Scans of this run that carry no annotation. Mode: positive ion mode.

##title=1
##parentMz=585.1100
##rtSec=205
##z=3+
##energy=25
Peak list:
[97.480, 100.0%]
[97.486, 50.8%]
[117.092, 49.8%]
[1006.711, 35.1%]
[175.134, 33.8%]
[1126.104, 32.5%]
[460.136, 31.9%]
[555.464, 31.6%]
[286.108, 29.8%]
[231.228, 29.2%]

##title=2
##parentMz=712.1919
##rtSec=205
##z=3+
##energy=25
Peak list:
[97.482, 100.0%]
[117.091, 54.0%]
[115.076, 32.5%]
[1361.443, 21.7%]
[82.366, 21.4%]
[645.675, 20.9%]
[751.689, 19.2%]
[118.886, 19.0%]
[83.064, 18.5%]
[190.300, 17.0%]

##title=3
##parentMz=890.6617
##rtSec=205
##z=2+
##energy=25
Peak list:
[97.479, 100.0%]
[117.091, 81.2%]
[97.486, 74.2%]
[175.134, 61.2%]
[87.045, 60.6%]
[1720.412, 43.2%]
[313.796, 40.1%]
[680.798, 38.4%]
[95.617, 34.8%]
[683.638, 34.5%]

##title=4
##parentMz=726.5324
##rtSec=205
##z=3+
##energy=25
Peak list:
[580.702, 100.0%]
[592.455, 72.3%]
[726.528, 40.3%]
[312.327, 32.2%]
[1429.630, 31.2%]
[128.196, 30.0%]
[248.724, 29.4%]
[175.132, 28.1%]
[1245.134, 28.1%]
[724.525, 26.1%]

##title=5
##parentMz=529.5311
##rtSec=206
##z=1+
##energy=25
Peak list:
[256.264, 100.0%]
[184.074, 20.8%]
[104.107, 15.6%]
[228.232, 6.2%]
[284.296, 5.1%]
[91.938, 4.3%]
[472.978, 4.2%]

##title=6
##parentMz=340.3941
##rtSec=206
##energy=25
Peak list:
[340.394, 100.0%]
[169.145, 2.1%]
[142.890, 2.0%]
[293.796, 1.8%]

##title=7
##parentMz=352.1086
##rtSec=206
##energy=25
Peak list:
[102.128, 100.0%]
[265.720, 4.1%]
[189.213, 3.9%]
[245.918, 3.4%]

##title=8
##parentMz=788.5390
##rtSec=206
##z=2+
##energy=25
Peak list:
[227.201, 100.0%]
[133.086, 30.0%]
[89.060, 23.5%]
[97.485, 10.7%]
[87.045, 7.2%]
[97.480, 6.8%]
[1471.807, 6.7%]
[177.112, 6.1%]
[729.638, 6.1%]
[366.381, 5.9%]

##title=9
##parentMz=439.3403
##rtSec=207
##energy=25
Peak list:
[439.342, 100.0%]
[102.128, 87.4%]
[88.113, 33.1%]
[89.060, 7.0%]
[94.895, 6.3%]

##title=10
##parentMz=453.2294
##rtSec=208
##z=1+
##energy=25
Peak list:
[102.128, 100.0%]
[198.127, 4.5%]
[397.033, 4.4%]
[215.775, 4.0%]
[279.228, 3.8%]

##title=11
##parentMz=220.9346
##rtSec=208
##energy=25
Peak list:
[90.977, 100.0%]
[138.898, 6.3%]

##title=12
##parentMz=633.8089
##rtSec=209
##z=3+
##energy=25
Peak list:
[117.091, 100.0%]
[175.133, 90.3%]
[97.482, 85.4%]
[1266.241, 61.6%]
[1901.019, 58.1%]
[412.950, 53.8%]
[674.274, 52.7%]
[115.076, 52.1%]
[447.348, 51.7%]
[223.307, 47.1%]

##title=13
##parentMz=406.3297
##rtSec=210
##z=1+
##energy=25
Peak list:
[360.322, 100.0%]
[406.328, 99.7%]
[239.851, 9.9%]
[316.661, 9.8%]
[164.038, 8.7%]

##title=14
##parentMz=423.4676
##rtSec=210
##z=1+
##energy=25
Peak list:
[423.467, 100.0%]
[97.484, 3.4%]
[127.013, 2.6%]

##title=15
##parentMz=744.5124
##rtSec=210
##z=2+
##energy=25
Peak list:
[227.201, 100.0%]
[89.060, 33.1%]
[97.484, 21.7%]
[228.204, 20.1%]
[177.114, 13.5%]
[133.086, 12.9%]
[516.121, 11.6%]
[197.224, 11.3%]
[853.118, 10.8%]
[326.856, 10.5%]

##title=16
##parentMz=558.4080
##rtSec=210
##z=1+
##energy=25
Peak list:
[102.128, 100.0%]
[263.215, 10.1%]
[172.954, 9.0%]
[99.115, 7.5%]

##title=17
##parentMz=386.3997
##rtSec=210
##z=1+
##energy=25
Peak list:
[386.399, 100.0%]
[97.485, 14.6%]
[81.234, 11.5%]
[142.700, 11.3%]
[126.763, 10.0%]

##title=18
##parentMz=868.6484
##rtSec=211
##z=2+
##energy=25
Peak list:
[117.091, 100.0%]
[175.133, 71.9%]
[115.076, 55.4%]
[233.175, 41.7%]
[87.045, 35.3%]
[97.481, 30.3%]
[157.123, 28.4%]
[108.086, 27.9%]
[99.081, 24.0%]
[101.097, 17.6%]

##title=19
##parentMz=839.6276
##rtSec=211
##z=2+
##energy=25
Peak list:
[117.091, 100.0%]
[97.483, 67.9%]
[175.133, 51.0%]
[233.175, 32.6%]
[902.413, 31.9%]
[473.275, 30.1%]
[855.221, 26.1%]
[184.074, 25.5%]
[181.239, 25.4%]
[78.382, 25.3%]

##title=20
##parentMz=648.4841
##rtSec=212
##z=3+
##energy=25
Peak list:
[117.092, 100.0%]
[175.134, 80.5%]
[115.076, 56.2%]
[97.481, 53.3%]
[269.522, 43.1%]
[101.097, 40.4%]
[1559.603, 40.3%]
[1202.503, 38.5%]
[624.030, 37.8%]
[201.163, 37.5%]

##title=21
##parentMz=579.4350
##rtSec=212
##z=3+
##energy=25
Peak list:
[97.484, 100.0%]
[117.091, 61.8%]
[1044.006, 51.4%]
[175.133, 50.4%]
[115.076, 47.0%]
[1633.968, 46.6%]
[1636.598, 42.0%]
[1140.292, 40.1%]
[164.919, 37.9%]
[421.300, 37.2%]

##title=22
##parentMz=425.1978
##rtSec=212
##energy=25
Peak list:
[88.113, 100.0%]
[220.935, 69.3%]
[102.128, 55.7%]
[189.123, 50.3%]
[205.799, 43.7%]
[135.119, 39.4%]
[152.104, 37.0%]
[102.050, 36.5%]

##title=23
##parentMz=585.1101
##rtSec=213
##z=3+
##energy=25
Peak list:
[117.091, 100.0%]
[97.484, 52.7%]
[175.134, 49.9%]
[1439.880, 46.6%]
[108.086, 42.9%]
[1136.311, 42.5%]
[125.553, 40.2%]
[148.838, 39.6%]
[257.934, 39.4%]
[374.411, 39.1%]

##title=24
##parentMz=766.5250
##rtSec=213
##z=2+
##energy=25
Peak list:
[227.201, 100.0%]
[89.060, 18.9%]
[133.086, 12.8%]
[97.484, 10.4%]
[1162.868, 7.2%]
[97.479, 7.0%]
[361.731, 6.8%]
[634.801, 6.8%]
[133.133, 6.5%]
[164.250, 6.5%]

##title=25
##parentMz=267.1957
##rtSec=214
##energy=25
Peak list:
[267.194, 100.0%]
[239.201, 41.7%]
[238.896, 39.1%]
[178.060, 32.5%]

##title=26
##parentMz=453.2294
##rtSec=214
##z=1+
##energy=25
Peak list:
[102.128, 100.0%]
[97.480, 3.3%]
[372.068, 2.9%]
[105.397, 2.7%]
[75.801, 2.5%]

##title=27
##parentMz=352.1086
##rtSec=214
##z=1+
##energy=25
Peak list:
[102.128, 100.0%]
[97.480, 7.0%]
[85.976, 3.9%]
[202.515, 3.8%]
[163.314, 3.4%]
[97.486, 3.3%]

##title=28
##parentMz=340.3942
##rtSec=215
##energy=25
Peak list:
[340.394, 100.0%]
[96.873, 3.7%]
[97.996, 3.3%]
[105.138, 3.3%]

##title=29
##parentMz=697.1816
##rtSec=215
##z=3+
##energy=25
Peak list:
[117.092, 100.0%]
[97.479, 80.8%]
[1027.056, 66.3%]
[1438.062, 61.4%]
[1403.885, 58.9%]
[1077.536, 58.5%]
[1029.298, 56.9%]
[747.981, 54.3%]
[919.917, 53.7%]
[420.968, 51.7%]

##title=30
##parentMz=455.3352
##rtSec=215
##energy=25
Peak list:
[455.334, 100.0%]
[97.485, 21.0%]
[305.452, 7.8%]
[231.230, 7.7%]
[275.399, 7.2%]
[114.035, 6.7%]
[98.569, 6.0%]
[94.287, 5.8%]

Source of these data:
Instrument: Thermo Q Exactive Orbitrap
Run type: pooled QC
Method: positive ion mode
Sample: chromatography: Reversed phase; ACQUITY UPLC CSH C18 (150 x 2.1mm,1.7um); material: Renal cancer cells (RCC4); sample source: Renal cancer cells (RCC4) Factor Value[Ion
Dataset: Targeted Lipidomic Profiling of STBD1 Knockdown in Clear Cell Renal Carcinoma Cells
